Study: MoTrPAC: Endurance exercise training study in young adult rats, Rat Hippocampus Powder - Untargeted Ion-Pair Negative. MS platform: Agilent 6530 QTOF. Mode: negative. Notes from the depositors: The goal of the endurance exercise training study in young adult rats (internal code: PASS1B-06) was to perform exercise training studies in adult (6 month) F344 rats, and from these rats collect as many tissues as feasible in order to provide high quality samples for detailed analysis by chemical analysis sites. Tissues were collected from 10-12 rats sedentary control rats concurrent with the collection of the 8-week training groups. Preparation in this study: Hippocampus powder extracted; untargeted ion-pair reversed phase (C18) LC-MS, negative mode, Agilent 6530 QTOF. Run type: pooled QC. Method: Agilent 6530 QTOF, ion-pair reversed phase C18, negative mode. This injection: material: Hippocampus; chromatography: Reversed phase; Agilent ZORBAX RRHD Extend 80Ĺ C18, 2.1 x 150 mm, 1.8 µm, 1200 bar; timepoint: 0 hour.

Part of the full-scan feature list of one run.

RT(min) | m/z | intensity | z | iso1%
0.16 | 648.927 | 1.4e3 | - | -
0.16 | 520.970 | 1.1e3 | - | -
0.16 | 708.889 | 1.1e3 | - | -
0.18 | 718.922 | 1.1e3 | - | -
0.18 | 606.914 | 1.0e3 | - | -
0.19 | 494.935 | 1.3e3 | - | -
0.21 | 536.922 | 1.1e3 | - | -
0.23 | 492.944 | 1.3e3 | - | -
0.23 | 560.958 | 1.2e3 | - | -
0.23 | 620.998 | 1.1e3 | - | -
0.23 | 512.929 | 1.0e3 | - | -
0.23 | 638.958 | 9.6e2 | - | -
0.24 | 616.920 | 2.3e3 | - | -
0.24 | 696.907 | 9.9e2 | - | -
0.28 | 562.984 | 1.3e3 | - | -
0.33 | 310.202 | 2.7e3 | - | -
0.33 | 119.035 | 1.0e3 | - | -
0.34 | 350.951 | 1.2e3 | - | -
0.34 | 255.233 | 1.1e3 | - | -
0.34 | 408.937 | 9.5e2 | - | -
0.36 | 466.887 | 9.6e2 | - | -
0.41 | 450.915 | 1.1e3 | - | -
0.43 | 545.008 | 1.0e3 | - | -
0.44 | 478.983 | 1.2e3 | - | -
0.44 | 736.900 | 1.1e3 | - | -
0.44 | 756.942 | 1.1e3 | - | -
0.46 | 552.883 | 1.4e3 | - | -
0.46 | 612.905 | 1.1e3 | - | -
0.46 | 494.936 | 1.0e3 | - | -
0.46 | 658.926 | 9.8e2 | - | -
0.48 | 632.887 | 1.2e3 | - | -
0.48 | 536.917 | 1.1e3 | - | -
0.48 | 340.995 | 1.1e3 | - | -
0.48 | 732.913 | 9.8e2 | - | -
0.49 | 598.959 | 2.8e3 | - | -
0.49 | 540.971 | 1.3e3 | - | -
0.49 | 734.911 | 1.3e3 | - | -
0.49 | 510.931 | 1.1e3 | - | -
0.49 | 710.890 | 1.0e3 | - | -
0.49 | 450.919 | 1.0e3 | - | -
0.49 | 517.954 | 9.6e2 | - | -
0.51 | 696.912 | 1.2e3 | - | -
0.53 | 558.960 | 1.5e3 | - | -
0.53 | 700.927 | 1.0e3 | - | -
0.53 | 550.954 | 9.7e2 | - | -
0.54 | 656.938 | 1.2e3 | - | -
0.56 | 606.914 | 9.9e2 | - | -
0.58 | 628.872 | 1.5e3 | - | -
0.58 | 528.900 | 1.1e3 | - | -
0.63 | 576.936 | 1.5e3 | - | -
0.63 | 594.932 | 1.1e3 | - | -
0.64 | 560.948 | 1.0e3 | - | -
0.66 | 540.972 | 1.6e3 | - | -
0.66 | 650.935 | 1.1e3 | - | -
0.68 | 574.949 | 1.9e3 | - | -
0.68 | 562.978 | 1.1e3 | - | -
0.71 | 708.883 | 1.0e3 | - | -
0.73 | 674.936 | 1.0e3 | - | -
0.73 | 612.902 | 9.7e2 | - | -
0.74 | 634.885 | 1.3e3 | - | -
0.74 | 640.955 | 1.1e3 | - | -
0.76 | 572.944 | 9.8e2 | - | -
0.78 | 656.950 | 1.3e3 | - | -
0.78 | 494.930 | 1.2e3 | - | -
0.78 | 716.930 | 1.1e3 | - | -
0.78 | 492.937 | 1.1e3 | - | -
0.79 | 658.931 | 1.4e3 | - | -
0.79 | 476.965 | 1.1e3 | - | -
0.79 | 596.952 | 1.1e3 | - | -
0.83 | 710.880 | 1.3e3 | - | -
0.86 | 116.929 | 2.2e3 | - | -
0.88 | 612.915 | 1.2e3 | - | -
0.88 | 576.941 | 1.1e3 | - | -
0.88 | 634.938 | 1.1e3 | - | -
0.89 | 592.939 | 1.7e3 | - | -
0.89 | 616.929 | 1.5e3 | - | -
0.91 | 536.921 | 1.3e3 | - | -
0.93 | 482.983 | 1.2e3 | - | -
0.93 | 774.912 | 1.2e3 | - | -
0.98 | 1155.975 | 3.8e3 | - | -
0.98 | 158.939 | 1.8e3 | - | -
1.01 | 766.959 | 3.9e3 | - | -
1.01 | 710.996 | 3.5e3 | - | -
1.01 | 660.949 | 2.3e3 | - | -
1.01 | 658.947 | 1.9e3 | - | -
1.03 | 579.050 | 4.1e3 | - | -
1.03 | 968.933 | 3.4e3 | - | -
1.03 | 822.951 | 3.3e3 | - | -
1.03 | 710.003 | 3.1e3 | - | -
1.03 | 740.950 | 3.0e3 | - | -
1.03 | 886.929 | 2.8e3 | - | -
1.03 | 1177.961 | 2.8e3 | - | -
1.03 | 953.966 | 2.7e3 | - | -
1.03 | 624.953 | 2.7e3 | - | -
1.03 | 478.974 | 2.6e3 | - | -
1.03 | 971.980 | 2.6e3 | - | -
1.03 | 889.979 | 2.5e3 | - | -
1.03 | 201.022 | 2.4e3 | - | -
1.03 | 855.986 | 2.4e3 | - | -
1.03 | 1047.990 | 2.0e3 | - | -
1.03 | 920.927 | 1.6e3 | - | -
1.04 | 1068.962 | 3.9e3 | - | -
1.04 | 969.008 | 2.6e3 | - | -
1.04 | 1142.494 | 2.5e3 | - | -
1.06 | 471.023 | 3.6e3 | - | -
1.06 | 1175.958 | 3.6e3 | - | -
1.08 | 969.521 | 1.4e3 | - | -
1.09 | 1027.934 | 2.8e3 | - | -
1.11 | 667.981 | 3.9e3 | - | -
1.11 | 1175.976 | 3.8e3 | - | -
1.11 | 1180.959 | 3.6e3 | - | -
1.11 | 833.064 | 3.2e3 | - | -
1.11 | 719.113 | 3.2e3 | - | -
1.11 | 899.093 | 3.1e3 | - | -
1.11 | 1098.949 | 2.8e3 | - | -
1.11 | 751.060 | 2.8e3 | - | -
1.11 | 1147.949 | 2.5e3 | - | -
1.11 | 1016.956 | 2.2e3 | - | -
1.11 | 1110.019 | 2.2e3 | - | -
1.11 | 669.057 | 2.0e3 | - | -
1.11 | 943.070 | 1.9e3 | - | -
1.13 | 1051.030 | 4.1e3 | - | -
1.13 | 927.092 | 2.9e3 | - | -
1.13 | 968.955 | 2.6e3 | - | -
1.13 | 555.109 | 2.4e3 | - | -
1.13 | 637.111 | 2.3e3 | - | -
1.13 | 1002.029 | 1.5e3 | - | -
1.13 | 661.064 | 1.5e3 | - | -
1.14 | 684.030 | 3.3e3 | - | -
1.14 | 766.032 | 3.2e3 | - | -
1.14 | 946.010 | 2.6e3 | - | -
1.14 | 473.107 | 2.6e3 | - | -
1.14 | 923.047 | 2.1e3 | - | -
1.16 | 537.010 | 4.1e3 | - | -
1.16 | 677.033 | 3.9e3 | - | -
1.16 | 988.965 | 3.7e3 | - | -
1.16 | 743.060 | 3.6e3 | - | -
1.16 | 602.027 | 3.5e3 | - | -
1.16 | 947.018 | 3.0e3 | - | -
1.16 | 1028.005 | 2.7e3 | - | -
1.16 | 740.962 | 2.6e3 | - | -
1.16 | 1073.021 | 2.3e3 | - | -
1.18 | 906.969 | 3.9e3 | - | -
1.18 | 904.964 | 3.6e3 | - | -
1.18 | 595.032 | 3.4e3 | - | -
1.18 | 972.984 | 3.3e3 | - | -
1.18 | 560.982 | 3.2e3 | - | -
1.18 | 822.965 | 3.1e3 | - | -
1.18 | 1176.970 | 3.1e3 | - | -
1.18 | 1192.951 | 2.3e3 | - | -
1.23 | 131.047 | 2.5e3 | - | -
1.23 | 150.078 | 1.2e3 | - | -
1.24 | 242.080 | 4.1e3 | - | -
1.24 | 785.208 | 3.4e3 | - | -
1.24 | 331.127 | 3.1e3 | - | -
1.24 | 361.137 | 2.4e3 | - | -
1.24 | 549.162 | 2.4e3 | - | -
1.24 | 667.230 | 2.3e3 | - | -
1.24 | 345.143 | 1.5e3 | - | -
1.24 | 728.254 | 1.1e3 | - | -
1.26 | 471.152 | 3.6e3 | - | -
1.26 | 1020.330 | 3.4e3 | - | -
1.26 | 846.195 | 3.4e3 | - | -
1.26 | 528.108 | 3.3e3 | - | -
1.26 | 1145.344 | 3.1e3 | - | -
1.26 | 653.121 | 3.1e3 | - | -
1.26 | 778.139 | 2.8e3 | - | -
1.26 | 903.152 | 2.4e3 | - | -
1.26 | 410.127 | 2.3e3 | - | -
1.26 | 271.004 | 2.3e3 | - | -
1.26 | 669.089 | 1.7e3 | - | -
1.26 | 910.221 | 1.5e3 | - | -
1.26 | 1160.250 | 1.4e3 | - | -
1.26 | 407.183 | 1.1e3 | - | -
1.28 | 589.093 | 3.9e3 | - | -
1.28 | 751.079 | 3.6e3 | - | -
1.28 | 1008.182 | 3.6e3 | - | -
1.28 | 1140.273 | 2.8e3 | - | -
1.28 | 971.208 | 2.4e3 | - | -
1.28 | 839.122 | 2.3e3 | - | -
1.28 | 1096.222 | 2.0e3 | - | -
1.28 | 714.108 | 1.9e3 | - | -
1.28 | 521.034 | 1.9e3 | - | -
1.28 | 365.115 | 1.6e3 | - | -
1.28 | 374.036 | 1.5e3 | - | -
1.28 | 866.157 | 1.5e3 | - | -
1.28 | 748.218 | 1.4e3 | - | -
1.29 | 887.223 | 3.8e3 | - | -
1.29 | 762.207 | 3.7e3 | - | -
1.29 | 793.192 | 3.6e3 | 1 | 34
1.29 | 786.120 | 2.5e3 | - | -
1.29 | 918.208 | 2.4e3 | - | -
1.29 | 1012.238 | 2.2e3 | - | -
1.29 | 1043.221 | 1.9e3 | - | -
1.29 | 146.065 | 1.3e3 | - | -
1.29 | 1168.237 | 1.2e3 | - | -
1.29 | 669.197 | 1.1e3 | - | -
1.31 | 668.177 | 3.5e3 | - | -
1.31 | 325.125 | 3.0e3 | - | -
1.31 | 769.279 | 2.1e3 | - | -
